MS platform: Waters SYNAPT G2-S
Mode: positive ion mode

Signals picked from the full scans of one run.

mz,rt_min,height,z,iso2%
281.147,3.54,9.4e4,-,-
462.232,3.54,2.8e4,1,-
130.050,3.54,1.7e4,-,-
129.066,3.54,1.1e4,-,-
354.227,3.54,1.0e4,-,-
147.077,3.54,7.5e3,-,-
321.166,3.54,5.1e3,-,-
225.043,3.54,5.0e3,-,-
284.185,3.60,7.3e4,1,-
316.211,3.60,7.9e3,1,-
191.106,3.60,7.1e3,-,-
365.120,3.60,4.9e3,-,-
394.196,3.60,4.3e3,1,-
342.227,3.66,7.7e4,-,-
272.186,3.66,3.1e4,-,-
359.131,3.66,1.4e4,-,-
344.242,3.66,1.3e4,-,-
368.206,3.66,1.3e4,-,-
209.116,3.66,1.2e4,-,-
358.222,3.74,4.4e4,-,-
302.196,3.74,2.5e4,1,-
483.146,3.74,2.2e4,1,-
383.130,3.74,8.3e3,1,-
207.101,3.74,8.0e3,-,-
255.119,3.74,5.2e3,-,-
507.240,3.74,4.3e3,1,-
372.237,3.79,1.8e4,-,-
131.049,3.79,1.4e4,-,-
481.130,3.79,1.1e4,1,-
271.152,3.79,1.0e4,-,-
263.089,3.79,6.2e3,-,-
223.096,3.79,5.3e3,-,-
387.161,3.79,5.1e3,-,-
449.141,3.87,2.0e4,-,-
185.115,3.87,1.1e4,-,-
284.186,3.87,1.0e4,-,-
233.117,3.87,6.2e3,1,-
361.139,3.93,2.6e4,-,-
354.227,3.93,1.9e4,-,-
425.143,3.93,1.1e4,-,-
352.222,3.93,9.9e3,-,-
362.162,3.93,6.5e3,-,-
269.136,3.93,6.0e3,-,-
407.131,3.93,4.3e3,1,-
180.102,4.01,6.1e3,-,-
265.105,4.07,2.2e4,1,-
471.183,4.07,1.3e4,-,-
370.222,4.07,8.9e3,-,-
326.196,4.07,7.6e3,1,-
376.268,4.07,4.7e3,-,-
510.164,4.13,3.2e4,-,-
333.130,4.13,2.2e4,-,-
358.222,4.13,2.0e4,1,-
365.120,4.13,8.7e3,-,-
431.133,4.13,5.8e3,-,-
287.089,4.13,5.0e3,-,-
397.146,4.21,8.7e3,-,-
337.162,4.21,5.7e3,-,-
457.202,4.21,4.7e3,-,-
221.115,4.21,4.6e3,-,-
455.188,4.21,4.3e3,1,-
274.201,4.27,5.5e4,-,-
130.065,4.27,5.4e4,-,-
409.146,4.27,1.2e4,1,-
221.078,4.27,1.2e4,-,-
215.127,4.27,4.2e3,-,-
293.147,4.35,1.6e6,-,-
271.165,4.35,7.2e5,1,-
369.151,4.35,1.7e5,1,-
130.050,4.35,1.3e5,-,-
254.139,4.35,9.0e4,1,-
129.066,4.35,6.7e4,-,-
147.077,4.35,6.7e4,-,-
125.096,4.35,4.7e4,1,-
328.211,4.35,3.9e4,1,-
295.152,4.35,2.4e4,1,-
253.155,4.35,2.0e4,-,-
142.123,4.35,1.8e4,-,-
311.148,4.35,1.6e4,1,-
315.129,4.35,1.1e4,1,-
290.138,4.35,8.5e3,-,-
385.146,4.35,6.6e3,-,-
226.144,4.35,5.8e3,1,-
135.117,4.35,5.5e3,-,-
265.143,4.35,5.1e3,-,-
107.086,4.35,4.6e3,-,-
429.172,4.41,2.0e5,1,4
149.133,4.41,1.2e4,-,-
253.142,4.41,1.1e4,-,-
301.161,4.41,7.0e3,-,-
223.073,4.41,6.8e3,-,-
195.138,4.41,6.5e3,1,-
371.167,4.41,5.4e3,-,-
177.127,4.41,4.6e3,-,-
451.154,4.41,4.4e3,-,-
269.136,4.49,2.4e4,-,-
449.141,4.49,9.0e3,-,-
147.117,4.49,4.9e3,-,-
303.132,4.54,2.0e4,-,-
354.226,4.54,8.5e3,-,-
369.151,4.60,1.1e5,1,-
286.201,4.60,7.1e4,1,-
293.137,4.60,1.6e4,1,-
285.184,4.60,1.2e4,-,-
370.222,4.60,7.8e3,-,-
414.247,4.60,7.7e3,-,-
235.132,4.60,6.4e3,-,-
193.062,4.60,5.9e3,-,-
391.134,4.60,4.9e3,1,-
275.126,4.60,4.8e3,-,-
343.125,4.60,4.4e3,-,-
328.211,4.68,2.6e4,1,-
333.130,4.68,8.0e3,-,-
356.242,4.74,4.7e3,-,-
358.222,4.74,4.3e3,-,-
121.065,4.82,5.8e3,-,-
330.227,4.88,3.2e5,1,-
165.091,4.88,1.0e4,-,-
537.229,4.88,9.3e3,-,-
457.203,4.88,7.4e3,-,-
289.146,4.88,7.2e3,-,-
267.120,4.96,1.2e5,1,-
151.075,4.96,2.0e4,-,-
209.117,4.96,1.5e4,-,-
485.118,4.96,1.4e4,-,-
283.085,4.96,9.0e3,-,-
247.133,4.96,8.4e3,-,-
191.106,4.96,5.8e3,-,-
289.102,4.96,5.4e3,-,-
265.143,4.96,5.2e3,-,-
352.222,4.96,4.7e3,1,-
297.167,5.01,1.1e4,-,-
360.238,5.07,5.3e3,-,-
286.201,5.21,3.8e6,1,2
227.128,5.21,1.3e5,1,-
249.109,5.21,2.3e4,-,-
308.183,5.21,2.3e4,1,-
144.102,5.21,5.9e3,-,-
429.171,5.21,5.5e3,-,-
125.096,5.21,4.7e3,-,-
370.222,5.29,5.7e3,1,-
332.242,5.35,3.3e4,-,-
199.021,5.35,7.1e3,-,-
407.130,5.35,4.8e3,-,-
463.156,5.43,4.9e5,1,3
151.076,5.43,1.7e5,-,-
330.227,5.43,1.7e5,-,-
247.133,5.43,6.1e4,-,-
479.125,5.43,4.8e4,-,-
265.143,5.43,4.0e4,-,-
240.064,5.43,1.9e4,-,-
229.122,5.43,1.5e4,-,-
123.081,5.43,1.5e4,-,-
203.107,5.43,7.4e3,-,-
473.198,5.54,7.7e3,-,-
374.253,5.62,2.0e4,-,-
286.201,5.68,1.4e5,1,-
130.050,5.68,1.2e4,-,-
345.188,5.68,1.0e4,1,-
180.102,5.68,7.8e3,-,-
303.170,5.68,5.6e3,-,-
227.128,5.68,5.6e3,-,-
425.140,5.68,5.1e3,-,-
328.211,5.76,7.1e4,1,-
267.120,5.76,2.2e4,-,-
486.232,5.76,8.7e3,-,-
223.094,5.76,4.3e3,-,-
311.146,5.82,1.3e4,-,-
309.130,5.82,1.0e4,-,-
409.146,5.82,8.2e3,-,-
369.151,5.82,7.2e3,-,-
287.125,5.82,5.1e3,-,-
149.060,5.82,4.2e3,-,-
298.201,5.90,6.4e4,-,-
565.260,5.90,5.6e4,1,-
450.174,5.90,2.3e4,-,-
295.205,5.90,1.2e4,-,-
305.099,5.90,1.0e4,-,-
489.247,5.90,9.5e3,-,-
423.163,5.90,7.7e3,-,-
257.190,5.90,7.6e3,-,-
295.151,5.90,7.6e3,1,-
269.136,5.90,6.4e3,-,-
385.146,5.90,5.8e3,-,-
239.127,5.90,5.2e3,-,-
389.228,5.90,5.1e3,-,-
247.132,5.90,4.5e3,-,-
333.203,5.90,4.4e3,-,-
330.227,5.96,3.3e5,1,5
288.217,5.96,1.2e5,-,-
372.237,5.96,4.4e4,1,-
297.167,5.96,2.3e4,1,26
374.252,5.96,1.7e4,1,-
463.156,5.96,1.3e4,1,-
356.242,5.96,1.1e4,1,-
469.203,5.96,8.9e3,-,-
229.143,5.96,7.2e3,-,-
151.075,5.96,6.6e3,-,-
217.122,5.96,6.4e3,-,-
342.134,5.96,5.8e3,-,-
488.247,5.96,4.6e3,-,-
219.138,5.96,4.3e3,-,-
455.224,6.02,2.7e4,-,-
204.087,6.02,1.4e4,-,-
329.174,6.02,9.4e3,-,-
201.127,6.02,8.0e3,-,-
138.055,6.02,7.8e3,-,-
427.156,6.02,7.2e3,-,-
235.131,6.02,7.0e3,1,-
201.164,6.02,5.8e3,-,-
310.201,6.10,3.9e6,1,-
347.221,6.10,1.1e5,1,-
251.128,6.10,1.0e5,1,-
464.190,6.10,7.1e4,1,5
329.211,6.10,5.3e4,-,-
455.187,6.10,3.6e4,1,-
249.111,6.10,2.1e4,-,-
411.161,6.10,1.5e4,-,-
157.050,6.10,1.4e4,-,-
145.065,6.10,1.4e4,-,-
149.096,6.10,1.3e4,-,-
247.094,6.10,1.0e4,-,-
131.086,6.10,9.8e3,-,-
147.080,6.10,8.2e3,-,-
189.091,6.10,6.4e3,-,-
207.101,6.10,5.5e3,-,-
115.054,6.10,5.4e3,-,-
105.070,6.10,5.3e3,-,-
161.096,6.10,4.8e3,-,-
523.251,6.10,4.5e3,-,-
269.189,6.10,4.4e3,-,-
107.085,6.10,4.2e3,-,-
300.217,6.16,1.8e6,1,-
563.244,6.16,4.0e4,-,-
291.119,6.16,1.5e4,-,-
139.112,6.16,1.4e4,-,-
263.126,6.16,4.5e3,-,-
144.102,6.16,4.4e3,-,-
332.186,6.16,4.4e3,-,-
358.258,6.24,8.9e4,1,-
295.205,6.24,2.3e4,-,-
349.236,6.24,1.8e4,1,-
396.237,6.24,1.7e4,-,-
318.209,6.24,1.5e4,-,-
507.257,6.24,1.3e4,-,-
223.169,6.24,1.1e4,-,-
221.153,6.24,9.1e3,-,-
283.205,6.24,8.8e3,-,-
319.226,6.24,8.4e3,-,-
384.237,6.24,7.8e3,-,-
271.205,6.24,7.1e3,-,-
205.159,6.24,6.8e3,-,-
253.195,6.24,6.6e3,-,-
281.173,6.24,6.4e3,-,-
203.143,6.24,4.7e3,-,-
344.188,6.24,4.2e3,-,-
288.159,6.30,1.3e5,1,-
398.253,6.30,5.9e4,-,-
285.181,6.30,5.1e4,-,-
274.143,6.30,4.1e4,-,-
121.101,6.30,1.4e4,-,-
535.249,6.30,1.3e4,-,-
310.141,6.30,1.1e4,-,-
493.167,6.30,9.5e3,-,-
409.145,6.30,8.8e3,-,-
239.164,6.30,7.9e3,-,-
424.199,6.30,7.1e3,-,-
203.070,6.30,6.6e3,-,-
165.091,6.30,6.4e3,-,-
365.120,6.30,5.0e3,-,-
362.199,6.30,4.9e3,-,-
505.240,6.30,4.7e3,-,-
167.106,6.30,4.5e3,-,-
416.263,6.30,4.2e3,-,-
349.198,6.39,2.2e4,1,-
412.283,6.39,1.6e4,1,-
204.087,6.39,1.2e4,-,-
342.227,6.39,9.6e3,-,-
273.184,6.39,6.9e3,-,-
133.101,6.39,6.5e3,-,-
279.157,6.39,6.3e3,-,-
501.228,6.39,5.2e3,-,-
441.172,6.39,4.7e3,-,-
291.195,6.39,4.4e3,-,-
312.216,6.45,1.8e6,1,-
457.203,6.45,5.8e4,1,-
253.143,6.45,4.8e4,1,-
562.320,6.45,2.7e4,-,-
453.171,6.45,1.8e4,1,-
354.227,6.45,1.8e4,1,-
293.135,6.45,1.6e4,-,-
277.142,6.45,1.4e4,1,-
237.148,6.45,1.1e4,-,-
747.379,6.45,9.8e3,-,-
181.086,6.45,9.6e3,-,-
490.205,6.45,9.4e3,-,-
317.211,6.45,7.2e3,-,-
381.188,6.45,7.1e3,1,-
151.112,6.45,6.4e3,-,-
135.080,6.45,6.2e3,-,-
382.258,6.45,6.0e3,-,-
435.161,6.45,5.9e3,-,-
109.101,6.45,5.8e3,-,-
465.246,6.45,5.1e3,-,-
275.200,6.45,5.0e3,-,-
533.233,6.45,4.8e3,-,-
187.148,6.45,4.8e3,-,-
351.214,6.45,4.6e3,-,-
509.234,6.45,4.3e3,-,-
344.242,6.51,1.4e5,1,-
291.120,6.51,9.7e4,-,-
400.268,6.51,6.2e4,-,-
453.208,6.51,3.2e4,-,-
237.185,6.51,3.1e4,-,-
413.177,6.51,2.1e4,1,-
372.273,6.51,1.3e4,-,-
337.161,6.51,9.2e3,-,-
435.198,6.51,9.2e3,-,-
411.234,6.51,8.5e3,-,-
233.116,6.51,6.9e3,-,-
427.194,6.51,6.8e3,-,-
201.163,6.51,6.6e3,-,-
145.101,6.51,5.9e3,-,-
247.169,6.51,5.7e3,-,-
395.204,6.51,5.3e3,-,-
451.157,6.51,5.3e3,-,-
379.172,6.51,5.2e3,-,-
123.117,6.51,4.7e3,-,-
277.178,6.51,4.5e3,-,-
302.232,6.59,1.2e6,1,-
356.243,6.59,1.3e5,1,-
591.315,6.59,5.5e4,1,8
353.247,6.59,2.7e4,-,-
371.257,6.59,1.8e4,-,-
437.177,6.59,1.5e4,1,-
231.140,6.59,1.1e4,-,-
479.186,6.59,7.7e3,-,-
263.163,6.59,7.1e3,-,-
277.216,6.59,6.3e3,-,-
261.147,6.59,6.0e3,-,-
245.153,6.59,5.8e3,-,-
553.259,6.59,4.6e3,-,-
334.202,6.59,4.3e3,-,-
367.136,6.65,3.5e4,-,-
360.273,6.65,2.4e4,-,-
451.193,6.65,1.7e4,1,-
529.260,6.65,1.5e4,1,-
589.299,6.65,1.4e4,-,-
339.177,6.65,9.7e3,-,-
199.021,6.65,7.2e3,-,-
407.203,6.65,7.1e3,-,-
349.162,6.65,6.3e3,-,-
446.290,6.65,5.8e3,-,-
191.106,6.65,4.9e3,-,-
437.212,6.65,4.9e3,-,-
314.232,6.73,2.7e6,1,-
355.263,6.73,1.6e5,1,-
255.159,6.73,9.8e4,-,-
342.173,6.73,8.4e4,-,-
373.273,6.73,4.0e4,1,-
326.232,6.73,1.6e4,-,-
354.134,6.73,1.5e4,-,-
459.219,6.73,1.3e4,-,-
153.128,6.73,1.2e4,-,-
337.252,6.73,8.3e3,-,-
213.147,6.73,7.3e3,-,-
483.218,6.73,7.3e3,-,-
138.055,6.73,7.1e3,-,-
130.050,6.73,6.6e3,-,-
443.188,6.73,6.0e3,-,-
379.245,6.73,5.3e3,-,-
307.189,6.73,5.1e3,-,-
481.203,6.73,4.4e3,-,-
338.232,6.79,2.4e5,1,-
358.258,6.79,1.8e5,1,-
353.193,6.79,1.6e4,-,-
253.195,6.79,7.9e3,-,-
419.240,6.79,7.8e3,-,-
391.135,6.79,6.8e3,-,-
159.117,6.79,6.0e3,-,-
147.117,6.79,5.6e3,-,-
173.132,6.79,4.7e3,-,-
309.167,6.79,4.6e3,-,-
441.208,6.87,9.3e4,1,-
414.299,6.87,5.5e4,-,-
485.234,6.87,4.0e4,1,-
257.156,6.87,2.6e4,-,-
179.143,6.87,2.5e4,-,-
439.193,6.87,2.4e4,1,-
161.132,6.87,1.9e4,-,-
137.133,6.87,1.7e4,-,-
386.289,6.87,1.7e4,-,-
299.198,6.87,1.5e4,-,-
317.251,6.87,1.4e4,-,-
391.208,6.87,1.3e4,-,-
607.309,6.87,1.2e4,-,-
265.178,6.87,1.0e4,-,-
189.164,6.87,1.0e4,-,-
323.183,6.87,1.0e4,-,-
405.262,6.87,9.8e3,-,-
